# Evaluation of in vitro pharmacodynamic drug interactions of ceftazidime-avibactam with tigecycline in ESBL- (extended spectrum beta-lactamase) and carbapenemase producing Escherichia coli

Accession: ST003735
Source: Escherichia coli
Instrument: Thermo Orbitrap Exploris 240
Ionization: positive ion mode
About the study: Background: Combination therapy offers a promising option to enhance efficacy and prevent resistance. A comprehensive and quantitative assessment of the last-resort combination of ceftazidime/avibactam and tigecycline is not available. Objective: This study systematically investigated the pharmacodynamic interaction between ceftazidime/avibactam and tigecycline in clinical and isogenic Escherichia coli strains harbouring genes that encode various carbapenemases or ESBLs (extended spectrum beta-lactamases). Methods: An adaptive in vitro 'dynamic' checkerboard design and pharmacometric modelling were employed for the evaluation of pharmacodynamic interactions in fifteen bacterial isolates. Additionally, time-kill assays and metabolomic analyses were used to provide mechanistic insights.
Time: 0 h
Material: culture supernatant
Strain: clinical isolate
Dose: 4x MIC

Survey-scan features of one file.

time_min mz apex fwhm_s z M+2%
4.77 65.7851 2.4e6 16 - -
4.77 178.0861 1.0e6 16 - -
4.77 612.3050 1.0e6 34 - -
4.77 257.1856 9.3e5 21 - -
4.77 229.1643 7.7e5 5 - -
4.77 255.1701 6.9e5 26 - -
4.79 192.1017 7.5e6 17 1 -
4.79 131.0490 4.0e6 14 1 -
4.79 167.0833 2.7e6 12 - -
4.79 126.1007 2.6e6 15 - -
4.79 263.0793 2.5e6 11 - -
4.79 228.4171 1.7e6 17 - -
4.79 263.1188 1.2e6 14 - -
4.79 468.2810 8.7e5 9 - -
4.80 264.1359 6.8e6 7 - -
4.80 301.0945 3.3e6 14 - -
4.80 576.3382 2.4e6 16 1 -
4.80 190.0861 1.7e6 14 - -
4.80 152.0564 1.5e6 5 - -
4.80 414.1881 1.1e6 6 - -
4.80 86.0943 1.1e6 9 - -
4.80 65.7845 8.2e5 18 - -
4.80 346.2333 6.5e5 17 - -
4.80 547.2521 6.4e5 12 - -
4.82 166.0919 3.6e6 9 - -
4.82 268.1328 3.2e6 12 1 -
4.82 107.0490 1.5e6 13 - -
4.82 481.2651 1.3e6 8 - -
4.82 171.1028 7.7e5 13 - -
4.82 84.0806 7.6e5 25 - -
4.82 267.1103 7.3e5 24 - -
4.83 610.3547 3.6e6 16 1 -
4.83 305.1736 2.8e6 11 - -
4.83 516.3386 2.8e6 16 - -
4.83 105.0697 2.0e6 19 - -
4.83 492.2892 1.8e6 13 - -
4.83 122.0962 1.8e6 16 - -
4.83 634.3072 1.2e6 19 - -
4.83 224.1432 1.1e6 10 - -
4.83 154.0861 1.1e6 64 - -
4.83 409.2160 6.5e5 18 - -
4.83 142.0860 6.0e5 38 - -
4.85 232.1160 1.5e6 8 - -
4.85 214.0860 1.4e6 9 - -
4.85 263.1211 8.8e5 6 - -
4.87 247.1075 6.4e6 13 1 -
4.87 509.2389 1.6e6 9 1 -
4.87 258.1821 8.5e5 7 - -
4.87 302.0977 7.5e5 15 - -
4.88 352.1629 1.1e6 13 - -
4.88 477.2813 6.7e5 8 - -
4.88 132.0941 6.7e5 8 - -
4.88 608.3641 6.2e5 16 - -
4.90 550.3228 6.9e6 12 1 -
4.90 263.1318 3.5e6 6 - -
4.90 289.1949 1.1e6 14 - -
4.90 648.3104 1.0e6 11 - -
4.90 636.3589 6.3e5 8 - -
4.90 190.1588 6.2e5 19 - -
4.90 157.0969 5.9e5 18 - -
4.91 72.0806 2.6e6 8 - -
4.91 158.0963 1.3e6 9 - -
4.91 517.3422 9.6e5 18 - -
4.91 371.2649 8.8e5 16 - -
4.91 489.2552 7.9e5 4 - -
4.91 132.1120 7.2e5 17 - -
4.93 234.1487 6.4e6 25 - -
4.93 132.0984 5.6e6 10 - -
4.93 132.1219 1.9e6 7 - -
4.94 288.1915 5.9e6 14 - -
4.94 257.1739 4.9e6 7 1 -
4.94 326.1473 2.9e6 10 - -
4.94 408.2126 2.5e6 17 - -
4.94 132.0805 2.5e6 10 - -
4.94 372.1764 1.7e6 44 - -
4.94 132.0938 1.1e6 9 - -
4.94 64.0445 6.2e5 6 - -
4.96 503.2706 3.2e6 15 1 -
4.96 197.1283 2.0e6 9 - -
4.96 310.1734 1.1e6 13 - -
4.96 388.1976 8.4e5 6 - -
4.97 132.1227 2.9e6 7 - -
4.97 642.3480 7.7e5 9 - -
4.97 388.1301 7.1e5 11 - -
4.97 186.1123 6.5e5 15 - -
4.99 380.2176 3.5e6 9 1 -
4.99 133.0987 3.3e6 16 - -
4.99 256.1679 3.1e6 13 - -
4.99 336.1915 2.7e6 8 1 -
4.99 334.1758 2.3e6 25 - -
4.99 254.1508 2.2e6 9 - -
4.99 291.1335 1.7e6 10 1 -
4.99 626.3977 1.6e6 6 - -
4.99 254.1492 1.3e6 6 - -
4.99 374.1474 1.1e6 7 - -
4.99 143.1177 1.0e6 10 - -
4.99 132.1415 8.7e5 8 - -
4.99 373.2553 7.9e5 7 - -
4.99 447.2020 7.6e5 6 - -
4.99 418.1736 6.6e5 10 - -
5.01 492.2123 1.9e6 9 1 -
5.01 591.2802 1.7e6 7 1 -
5.01 598.3227 1.5e6 12 1 -
5.01 293.1605 1.1e6 8 - -
5.01 171.1126 1.1e6 15 - -
5.01 330.2019 9.3e5 18 - -
5.02 195.1126 2.9e6 13 1 -
5.02 72.0806 2.8e6 4 - -
5.02 580.3334 2.1e6 33 - -
5.02 86.1069 1.1e6 19 - -
5.02 557.2961 1.0e6 6 - -
5.02 228.4185 1.0e6 16 - -
5.02 86.0996 9.5e5 8 - -
5.02 367.1054 9.2e5 6 - -
5.02 657.2910 6.2e5 6 - -
5.04 200.1644 5.9e6 16 1 -
5.04 633.3595 3.7e6 11 1 -
5.04 254.1526 2.9e6 9 - -
5.04 254.1539 2.9e6 7 - -
5.04 409.1844 2.3e6 19 1 -
5.04 254.1722 1.4e6 8 - -
5.04 235.1520 1.4e6 22 - -
5.04 599.3754 1.4e6 15 - -
5.04 87.0933 1.3e6 14 - -
5.04 440.2136 1.1e6 13 - -
5.04 393.2105 9.8e5 12 - -
5.04 254.1048 7.8e5 10 - -
5.04 358.1735 7.8e5 5 - -
5.04 673.3910 7.3e5 6 - -
5.04 414.2344 6.7e5 20 - -
5.04 88.1119 6.0e5 22 - -
5.04 128.0704 6.0e5 43 - -
5.04 652.2999 6.0e5 8 - -
5.05 132.0807 2.5e6 6 - -
5.05 263.1487 1.0e6 7 - -
5.05 598.3914 6.1e5 16 - -
5.07 255.1582 6.6e6 11 1 -
5.07 624.3817 3.0e6 9 1 -
5.07 160.1079 1.3e6 10 - -
5.07 725.3387 1.1e6 8 - -
5.07 63.5407 8.4e5 8 - -
5.08 70.0650 4.1e6 6 - -
5.08 302.2070 1.9e6 11 - -
5.08 581.3368 7.8e5 34 - -
5.10 158.1174 5.1e6 31 - -
5.10 281.0986 1.1e6 10 - -
5.10 84.0806 8.2e5 7 - -
5.10 184.1329 6.9e5 20 - -
5.11 90.0548 5.1e6 35 1 -
5.11 299.2326 1.4e6 54 - -
5.11 582.2947 1.3e6 11 - -
5.15 371.2397 3.0e6 12 1 -
5.15 390.1691 1.7e6 11 1 -
5.16 74.0599 2.0e6 11 - -
5.16 428.2500 1.5e6 13 - -
5.16 440.2500 1.4e6 15 1 -
5.16 397.2553 1.2e6 9 - -
5.16 458.2282 9.7e5 8 1 -
5.16 321.1554 8.9e5 21 - -
5.18 69.0697 1.5e6 8 - -
5.18 117.1021 8.6e5 13 - -
5.18 322.1758 8.4e5 11 - -
5.19 646.3912 1.2e6 8 1 -
5.19 243.1160 6.9e5 9 - -
5.21 265.1116 2.0e6 10 1 -
5.21 181.0970 1.2e6 11 - -
5.21 579.2987 7.9e5 7 - -
5.22 240.1453 3.0e6 8 - -
5.22 625.3369 1.0e6 8 1 -
5.22 708.4279 9.8e5 15 - -
5.22 211.1076 6.5e5 14 - -
5.24 595.3264 7.5e6 7 1 6
5.24 90.0548 5.4e6 14 - -
5.24 686.4223 3.0e6 8 1 10
5.24 217.1368 3.0e6 9 1 -
5.24 245.1317 2.0e6 9 1 -
5.24 259.1439 1.8e6 9 - -
5.24 257.1858 8.7e5 96 - -
5.24 277.0849 8.4e5 18 - -
5.24 497.2712 6.9e5 19 - -
5.25 593.3649 4.3e6 8 1 6
5.25 358.1194 3.3e6 8 1 11
5.25 342.1455 1.9e6 7 1 -
5.25 635.3752 1.7e6 8 1 -
5.25 547.3268 1.6e6 10 - -
5.25 277.1677 1.2e6 9 1 -
5.25 649.3907 1.1e6 10 1 -
5.25 433.2418 1.0e6 18 - -
5.25 639.3195 9.6e5 6 - -
5.25 398.1684 8.0e5 11 - -
5.25 679.3683 7.4e5 6 - -
5.27 449.2156 1.9e6 19 - -
5.27 534.2951 1.8e6 8 1 -
5.27 548.3106 1.6e6 10 1 -
5.27 545.3109 6.2e5 8 - -
5.28 481.2652 4.4e6 8 1 -
5.28 84.0806 1.4e6 13 - -
5.28 366.2020 1.0e6 33 - -
5.30 132.0654 2.0e6 99 - -
5.30 525.3025 2.0e6 19 1 -
